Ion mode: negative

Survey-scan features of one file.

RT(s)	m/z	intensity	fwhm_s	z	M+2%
554	633.015	7.1e0	4	-	-
554	170.837	6.1e0	3	-	-
555	125.927	1.5e1	4	-	-
555	100.934	3.1e1	5	-	-
555	183.009	1.2e1	3	-	-
555	293.184	1.2e1	4	-	-
555	262.856	1.1e1	4	-	-
555	118.991	5.1e0	9	-	-
555	438.112	5.1e0	4	-	-
556	172.863	1.1e1	2	-	-
556	532.089	1.0e1	5	-	-
556	103.921	1.4e1	4	-	-
556	352.843	7.1e0	4	-	-
557	137.006	3.1e1	10	-	-
557	114.934	1.3e1	6	-	-
557	190.926	7.1e0	5	-	-
557	236.104	2.4e1	8	-	-
557	162.985	1.1e1	14	-	-
558	134.895	2.3e1	23	-	-
558	174.868	1.1e1	3	-	-
558	168.986	4.1e0	4	-	-
558	100.930	3.1e1	9	-	-
558	173.871	1.6e1	10	-	-
558	218.873	1.0e1	5	-	-
559	300.872	3.0e0	4	-	-
559	647.019	1.6e1	6	-	-
559	122.897	6.9e0	8	-	-
560	117.928	2.5e1	11	-	-
560	262.863	9.0e0	3	-	-
560	112.987	8.1e0	7	-	-
560	469.771	7.1e0	8	-	-
560	512.016	8.1e0	4	-	-
561	102.949	2.5e1	6	-	-
561	155.863	6.1e0	5	-	-
561	136.885	1.3e1	3	-	-
562	531.086	3.2e1	5	-	-
562	103.919	1.8e1	5	-	-
562	405.270	1.0e1	8	-	-
562	190.922	8.1e0	4	-	-
562	522.055	5.1e0	4	-	-
562	272.796	8.1e0	6	-	-
563	520.054	1.1e1	6	-	-
563	143.985	6.1e0	4	-	-
563	647.315	1.1e1	4	-	-
563	141.872	7.1e0	6	-	-
564	125.875	2.6e1	19	-	-
564	118.934	1.3e1	3	-	-
564	173.871	1.3e1	5	-	-
565	145.931	1.5e1	3	-	-
565	134.987	1.1e1	5	-	-
565	146.927	7.8e0	4	-	-
566	100.933	3.4e1	7	-	-
566	168.988	1.2e1	4	-	-
567	206.973	2.1e1	11	-	-
567	339.204	7.1e0	5	-	-
567	113.938	4.2e0	6	-	-
568	103.919	1.2e1	7	-	-
569	159.876	6.7e0	3	-	-
569	368.973	3.4e1	10	-	-
569	236.102	2.7e1	7	-	-
569	199.850	1.4e1	3	-	-
569	122.897	6.0e0	4	-	-
569	157.866	5.1e0	4	-	-
570	125.929	2.3e1	11	-	-
570	221.154	1.2e1	5	-	-
570	164.845	7.1e0	4	-	-
570	173.867	1.7e1	9	-	-
571	117.928	2.8e1	8	-	-
571	160.846	9.4e0	5	-	-
571	145.924	9.0e0	4	-	-
572	112.986	9.1e0	3	-	-
573	178.974	1.1e1	8	-	-
573	339.202	8.1e0	5	-	-
574	127.871	2.3e1	28	-	-
575	162.837	1.4e1	10	-	-
575	160.849	1.0e1	3	-	-
575	485.268	6.1e0	5	-	-
575	137.009	3.5e1	28	-	-
575	183.012	1.0e1	4	-	-
575	272.792	8.1e0	4	-	-
575	161.853	7.7e0	6	-	-
576	215.864	9.5e0	4	-	-
576	143.871	5.1e0	5	-	-
576	199.850	1.2e1	4	-	-
576	205.839	4.1e0	4	-	-
577	174.884	1.2e1	5	-	-
577	162.980	1.2e1	6	-	-
577	368.974	2.2e1	6	-	-
577	128.927	4.1e0	5	-	-
578	103.922	1.8e1	12	-	-
578	112.990	5.9e0	4	-	-
578	147.896	7.1e0	4	-	-
579	197.806	9.1e0	8	-	-
580	102.948	3.0e1	23	-	-
580	134.892	2.3e1	2	-	-
580	188.859	1.2e1	4	-	-
580	100.933	3.5e1	22	-	-
580	117.927	2.4e1	5	-	-
581	117.930	2.8e1	9	-	-
582	272.778	8.0e0	6	-	-
